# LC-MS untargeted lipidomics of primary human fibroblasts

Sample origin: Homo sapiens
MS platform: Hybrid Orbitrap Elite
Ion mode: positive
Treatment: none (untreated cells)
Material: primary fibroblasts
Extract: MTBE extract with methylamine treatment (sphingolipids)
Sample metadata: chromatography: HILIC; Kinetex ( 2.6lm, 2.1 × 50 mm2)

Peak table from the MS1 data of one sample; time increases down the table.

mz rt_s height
485.358 432 5.2e3
372.223 432 5.0e3
378.358 432 7.4e3
210.185 432 6.9e3
270.208 432 5.7e3
980.278 432 5.1e3
293.175 432 4.3e3
333.300 432 4.1e3
387.058 433 7.8e3
322.259 433 7.1e3
474.342 433 6.0e3
372.347 433 5.5e3
383.279 433 4.6e3
226.153 434 7.8e3
301.141 434 7.5e3
330.264 434 6.4e3
221.075 434 5.2e3
471.387 434 4.5e3
286.238 435 7.1e3
907.259 435 6.1e3
386.290 435 5.5e3
328.197 435 5.5e3
686.200 435 5.5e3
398.363 435 4.5e3
528.410 435 3.8e3
326.378 436 6.0e3
612.181 436 5.8e3
300.202 436 5.8e3
215.080 436 5.6e3
584.473 436 4.3e3
346.259 436 4.0e3
458.311 436 3.9e3
223.170 436 7.2e3
248.238 436 7.1e3
282.279 436 6.9e3
209.139 436 6.0e3
341.159 436 6.0e3
344.228 436 5.7e3
277.144 436 5.3e3
484.384 436 4.9e3
460.327 436 4.5e3
626.463 436 4.4e3
532.384 436 4.3e3
331.169 436 4.0e3
269.211 437 6.5e3
295.231 437 5.9e3
537.164 437 5.7e3
363.172 437 5.5e3
493.408 437 5.4e3
402.094 438 5.5e3
432.280 438 4.3e3
413.290 439 4.6e3
526.374 439 4.5e3
426.306 439 4.3e3
626.426 439 4.1e3
342.264 440 6.6e3
850.786 440 6.0e3
339.345 440 5.2e3
392.374 440 5.0e3
442.400 440 4.6e3
610.468 440 4.5e3
237.170 441 1.2e4
450.321 441 7.6e3
340.212 441 6.5e3
291.253 441 5.5e3
980.278 441 4.8e3
878.817 441 4.5e3
296.259 441 5.6e3
341.269 441 5.3e3
613.553 441 4.5e3
544.421 441 4.4e3
386.082 441 4.1e3
398.326 441 3.4e3
448.290 442 5.7e3
443.356 442 5.7e3
525.390 442 4.8e3
600.468 443 6.8e3
340.233 443 6.2e3
483.379 443 5.8e3
223.154 443 5.6e3
451.361 443 5.3e3
738.548 443 5.0e3
570.457 444 7.3e3
327.253 444 6.2e3
427.317 444 5.6e3
429.340 444 5.2e3
908.256 444 4.8e3
332.213 444 4.5e3
223.989 444 3.7e3
458.384 445 6.6e3
654.457 445 4.1e3
546.400 445 4.0e3
331.168 445 3.3e3
280.163 446 8.9e3
430.389 446 7.0e3
309.243 446 6.5e3
323.258 446 6.3e3
205.086 446 5.4e3
808.739 446 4.3e3
252.217 446 4.1e3
527.369 446 4.0e3
201.112 446 3.9e3
239.149 446 1.2e4
399.322 446 6.3e3
528.426 446 6.2e3
499.374 446 4.7e3
568.421 447 9.5e3
596.452 447 7.1e3
586.395 447 6.7e3
566.570 447 6.4e3
516.353 447 6.1e3
353.252 447 4.8e3
322.259 447 4.3e3
355.284 447 4.1e3
324.217 448 1.9e4
536.165 448 1.3e4
338.233 448 8.5e3
252.181 448 5.4e3
399.274 448 4.7e3
252.998 448 4.6e3
330.009 449 8.4e3
228.196 449 8.3e3
477.369 449 7.9e3
396.314 449 5.8e3
1146.339 449 5.6e3
516.389 449 5.5e3
387.330 449 5.4e3
530.405 449 4.7e3
286.238 449 4.6e3
344.035 449 4.0e3
584.452 450 6.7e3
209.139 450 6.6e3
210.186 450 5.9e3
371.291 450 5.6e3
224.186 450 5.0e3
310.231 450 4.8e3
221.075 450 4.4e3
324.202 450 4.4e3
399.209 450 4.3e3
369.125 450 5.7e3
372.275 450 5.3e3
980.277 450 5.0e3
367.282 450 4.4e3
400.218 450 3.9e3
283.098 451 2.5e4
273.167 451 2.4e4
401.066 451 1.0e4
488.358 451 9.6e3
442.400 451 7.4e3
452.394 451 7.2e3
792.605 451 6.8e3
388.254 451 6.5e3
496.421 451 5.7e3
335.280 451 5.0e3
464.320 451 4.4e3
276.269 451 4.4e3
624.447 451 4.2e3
285.096 452 1.6e4
287.078 452 8.4e3
317.194 452 7.6e3
297.243 452 6.1e3
397.295 452 5.6e3
610.431 452 5.5e3
366.249 452 5.3e3
485.358 452 5.2e3
328.285 452 5.1e3
266.233 452 5.1e3
584.437 452 4.8e3
319.285 452 4.7e3
409.292 452 2.3e3
611.580 453 8.5e3
526.431 453 8.3e3
242.072 453 6.6e3
907.259 453 6.6e3
572.379 453 4.9e3
346.137 453 4.9e3
485.403 453 4.4e3
497.395 453 3.7e3
416.233 454 6.0e3
460.327 454 4.9e3
668.473 454 4.5e3
341.269 454 4.4e3
459.351 454 3.9e3
796.739 454 3.7e3
237.170 455 1.3e4
315.178 455 9.2e3
513.419 455 4.2e3
586.431 455 5.2e3
300.202 455 5.2e3
228.232 455 5.1e3
472.399 455 5.1e3
399.322 455 5.0e3
1146.336 455 4.7e3
513.398 455 3.8e3
322.259 456 5.9e3
527.369 456 5.2e3
471.343 456 5.2e3
267.196 456 4.9e3
355.284 456 4.7e3
628.442 456 4.5e3
